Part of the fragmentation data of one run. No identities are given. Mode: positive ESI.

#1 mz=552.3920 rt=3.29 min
202.1037 59
241.0830 63
313.0509 70
342.1242 68
347.3085 76
361.9128 61
400.0726 60
410.9572 83
419.1829 89
442.7557 76
446.9344 93
459.3558 999
460.3640 253
524.7833 71

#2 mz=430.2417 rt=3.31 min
212.1049 98
216.1203 999
217.0028 131
249.0163 152
256.1280 105
294.9245 103
297.9577 124
299.9640 124
302.0929 122
305.0823 115
312.0909 167
320.9565 124
349.3139 125
372.9349 122

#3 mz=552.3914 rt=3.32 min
189.1591 107
199.1469 92
202.1011 103
222.9456 81
288.9768 86
337.1074 79
365.0907 129
377.1755 86
389.0356 86
401.9499 92
405.0088 94
459.3590 999
460.3621 243
540.1889 90

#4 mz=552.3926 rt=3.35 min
189.1632 99
199.1422 96
204.1037 93
244.9621 98
272.9407 81
293.0155 99
338.9051 87
349.3260 117
366.0061 80
410.1574 119
457.9853 104
459.3564 999
460.3549 221
477.9943 107

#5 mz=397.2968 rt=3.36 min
173.1305 52
177.9712 73
182.0836 55
192.1815 58
193.1386 72
201.1645 58
219.1777 62
287.9559 53
293.1299 57
304.2630 999
305.2687 156
341.2555 72
351.1534 107
381.0856 62

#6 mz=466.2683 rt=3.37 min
192.1374 75
229.0849 120
250.0678 70
251.0127 95
259.0484 78
278.0644 85
293.1752 91
310.8907 70
337.8734 81
409.2261 92
419.2285 102
438.2758 216
449.2727 79
466.2685 999

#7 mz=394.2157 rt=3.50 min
216.1291 105
257.1048 117
273.9539 141
275.0710 81
275.1483 101
276.9391 78
286.0577 75
299.8341 98
304.2632 999
309.9885 91
331.1526 125
343.0154 87
347.1505 130
394.2179 282

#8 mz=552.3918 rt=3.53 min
201.0553 156
236.1412 121
338.9848 107
340.8998 93
360.9606 98
374.2675 142
399.8452 85
399.8790 89
408.9120 134
417.1056 104
444.9892 110
446.0645 127
459.3578 999
460.3594 583

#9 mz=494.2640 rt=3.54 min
195.1179 82
268.0536 65
293.0134 74
302.1179 92
370.8939 81
388.9779 77
401.0744 64
412.2266 564
413.2447 194
413.3191 77
414.2661 66
443.0860 95
466.2661 93
494.2657 999

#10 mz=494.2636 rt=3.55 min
236.0328 67
239.1461 39
243.0280 42
247.0859 36
317.9459 36
318.9566 35
330.8738 42
331.2012 36
344.9752 34
400.9404 36
407.2487 44
412.2211 319
413.2311 100
494.2628 999

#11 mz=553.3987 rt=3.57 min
299.1405 199
302.2664 161
309.9734 148
337.0959 153
346.9768 157
353.2083 166
368.0507 188
383.0324 185
459.3557 999
460.3616 650
464.2064 133
477.9092 131
499.0774 141
517.2185 141

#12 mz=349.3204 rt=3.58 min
179.1194 549
201.0177 377
201.1650 296
214.0351 403
225.1023 473
244.9370 361
263.1655 307
289.2352 549
290.1826 361
304.2686 699
305.2042 699
306.2054 891
322.2292 864
349.3209 999

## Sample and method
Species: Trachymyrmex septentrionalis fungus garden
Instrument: maXis
Study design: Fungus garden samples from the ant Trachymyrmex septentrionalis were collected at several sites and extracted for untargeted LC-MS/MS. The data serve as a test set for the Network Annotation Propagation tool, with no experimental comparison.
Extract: dichloromethane/methanol
Method: C18 reversed phase, ESI, maXis Q-TOF
Material: fungus garden
Dataset: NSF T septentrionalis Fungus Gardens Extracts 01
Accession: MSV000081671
